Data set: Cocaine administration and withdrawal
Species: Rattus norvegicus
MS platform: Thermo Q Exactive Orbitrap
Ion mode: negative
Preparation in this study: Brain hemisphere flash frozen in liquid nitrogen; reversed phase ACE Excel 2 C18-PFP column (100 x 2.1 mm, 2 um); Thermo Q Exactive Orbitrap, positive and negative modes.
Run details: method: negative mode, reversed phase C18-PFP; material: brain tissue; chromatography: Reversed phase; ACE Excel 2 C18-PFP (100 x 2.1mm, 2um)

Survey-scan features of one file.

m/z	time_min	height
625.3	2.18	1.0e4
254.1	2.18	8.9e3
782.0	2.18	8.6e3
121.0	2.18	8.6e3
624.5	2.18	8.5e3
857.3	2.18	8.3e3
314.1	2.18	8.0e3
335.1	2.18	7.5e3
882.6	2.18	7.4e3
474.2	2.18	7.2e3
807.0	2.18	7.1e3
456.3	2.18	6.8e3
167.1	2.18	6.5e3
278.1	2.18	6.0e3
685.3	2.18	5.6e3
350.3	2.18	5.3e3
120.1	2.18	5.2e3
643.3	2.18	3.4e4
731.4	2.18	2.2e4
854.4	2.18	2.1e4
206.1	2.18	1.7e4
904.1	2.18	1.3e4
316.2	2.18	1.3e4
596.2	2.18	1.2e4
665.4	2.18	1.2e4
664.3	2.18	1.1e4
642.2	2.18	1.0e4
827.5	2.18	9.8e3
312.3	2.18	9.5e3
235.2	2.18	8.8e3
646.2	2.18	8.7e3
870.2	2.18	8.0e3
602.6	2.18	7.6e3
589.2	2.18	7.0e3
231.2	2.18	7.0e3
856.3	2.18	6.6e3
874.3	2.18	6.5e3
877.5	2.18	6.5e3
283.2	2.18	6.4e3
668.2	2.18	5.9e3
340.2	2.19	2.4e4
640.4	2.19	2.1e4
706.1	2.19	1.7e4
560.2	2.19	1.5e4
680.2	2.19	1.4e4
349.2	2.19	1.2e4
849.2	2.19	1.2e4
339.2	2.19	1.0e4
473.2	2.19	1.0e4
559.3	2.19	9.3e3
794.0	2.19	9.1e3
605.9	2.19	9.0e3
554.2	2.19	8.3e3
843.4	2.19	7.8e3
637.3	2.19	7.7e3
871.6	2.19	7.7e3
521.4	2.19	7.0e3
449.9	2.19	6.3e3
875.3	2.19	5.9e3
551.2	2.20	3.0e4
552.2	2.20	1.9e4
844.1	2.20	1.9e4
433.3	2.20	1.5e4
374.1	2.20	1.2e4
770.0	2.20	8.9e3
660.2	2.20	8.6e3
386.3	2.20	7.9e3
783.0	2.20	7.7e3
630.3	2.20	7.7e3
159.2	2.20	6.2e3
336.2	2.20	6.1e3
868.2	2.20	5.4e3
462.0	2.20	5.2e3
859.1	2.20	2.3e4
301.1	2.20	1.9e4
631.0	2.20	1.8e4
973.5	2.20	1.4e4
538.2	2.20	1.3e4
866.1	2.20	1.3e4
904.8	2.20	1.1e4
172.1	2.20	1.1e4
724.1	2.20	1.1e4
861.3	2.20	1.0e4
925.3	2.20	9.6e3
324.2	2.20	9.2e3
281.1	2.20	8.4e3
591.1	2.20	8.2e3
162.1	2.20	8.2e3
915.5	2.20	7.9e3
116.1	2.20	7.8e3
523.4	2.20	7.6e3
96.9	2.20	6.9e3
674.4	2.20	6.6e3
302.2	2.20	6.6e3
801.5	2.20	6.1e3
328.2	2.20	6.0e3
218.2	2.20	5.8e3
592.2	2.20	5.6e3
516.2	2.20	5.5e3
885.4	2.20	5.4e3
